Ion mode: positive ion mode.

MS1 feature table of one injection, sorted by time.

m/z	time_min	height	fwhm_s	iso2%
111.027	0.08	1.2e1	2	-
112.966	0.13	1.5e1	5	-
154.966	0.13	8.1e0	5	-
139.965	0.14	1.6e1	4	-
102.023	0.14	1.5e1	5	-
159.963	0.14	1.3e1	2	-
114.971	0.16	1.2e1	4	-
117.938	0.17	2.6e1	9	-
139.971	0.18	1.8e1	5	-
149.033	0.18	8.1e0	3	-
135.947	0.19	1.0e1	7	-
182.969	0.20	1.5e1	9	-
145.942	0.21	2.0e1	5	-
135.952	0.21	1.1e1	3	-
102.018	0.24	1.2e1	7	-
154.973	0.24	1.0e1	3	-
258.885	0.25	1.3e1	5	-
158.006	0.26	3.0e1	13	-
114.978	0.26	1.0e1	4	-
156.974	0.28	7.1e0	7	-
117.941	0.29	2.9e1	16	-
143.963	0.30	2.1e1	7	-
107.958	0.30	9.1e0	4	-
158.008	0.31	2.4e1	9	-
145.938	0.34	2.7e1	8	-
139.966	0.38	1.2e1	3	-
107.962	0.38	8.1e0	5	-
156.963	0.38	7.1e0	4	-
130.013	0.41	1.1e1	8	-
130.971	0.42	4.5e1	19	-
112.959	0.42	1.1e1	4	-
159.968	0.44	8.4e0	6	-
145.937	0.45	2.5e1	4	-
236.934	0.47	1.1e1	10	-
156.967	0.47	8.1e0	4	-
186.954	0.49	1.6e1	5	-
142.963	0.52	1.8e1	14	-
139.974	0.52	1.3e1	8	-
135.946	0.54	1.2e1	9	-
106.998	0.54	8.1e0	5	-
114.977	0.55	1.1e1	4	-
143.965	0.57	2.2e1	8	-
241.880	0.57	1.0e1	4	-
184.986	0.59	7.3e0	8	-
112.962	0.63	1.2e1	6	-
117.938	0.63	1.9e1	5	-
143.961	0.65	2.1e1	3	-
186.957	0.65	2.0e1	8	-
146.170	0.69	2.7e1	3	-
100.031	0.69	5.0e1	5	-
528.846	0.70	5.1e1	3	-
285.892	0.70	4.3e1	3	-
712.734	0.70	2.0e1	3	-
468.884	0.70	1.5e1	3	-
244.941	0.70	1.3e1	5	-
269.942	0.71	6.3e1	3	-
524.875	0.71	6.0e1	4	-
300.891	0.71	5.4e1	4	-
296.937	0.71	5.2e1	3	-
483.827	0.71	4.4e1	3	-
525.873	0.71	4.2e1	2	-
443.853	0.71	3.9e1	2	-
675.767	0.71	3.4e1	2	-
785.765	0.71	3.2e1	3	-
153.951	0.71	1.6e1	4	-
943.703	0.71	1.1e1	3	-
181.999	0.71	1.0e1	3	-
256.933	0.72	5.9e1	3	-
215.914	0.72	5.3e1	4	-
442.858	0.72	4.8e1	3	-
498.879	0.72	3.2e1	4	-
330.834	0.72	3.0e1	4	-
302.894	0.72	1.4e1	4	-
117.951	0.73	3.2e1	5	-
105.011	0.73	2.6e1	5	-
133.002	0.73	2.6e1	3	-
501.846	0.74	1.6e1	4	-
1014.474	0.77	6.1e1	3	-
594.707	0.77	5.7e1	3	-
997.458	0.78	5.3e1	3	-
1076.409	0.78	4.3e1	3	-
530.717	0.79	6.1e1	2	-
963.461	0.79	6.0e1	3	-
866.530	0.79	5.7e1	3	-
1306.246	0.79	5.4e1	2	-
804.518	0.79	5.3e1	3	-
1165.361	0.79	5.1e1	3	-
1081.386	0.80	6.1e1	4	-
955.477	0.80	5.7e1	3	-
1117.378	0.80	5.2e1	3	-
1107.391	0.80	5.1e1	4	-
1482.178	0.80	4.6e1	2	-
120.070	0.85	4.4e1	3	-
176.890	0.85	3.1e1	3	-
177.062	0.86	3.6e1	4	-
252.969	0.88	3.5e1	5	-
161.092	0.92	6.4e1	4	-
111.048	0.92	5.6e1	2	-
696.172	0.94	6.5e1	3	-
279.041	0.94	6.4e1	3	-
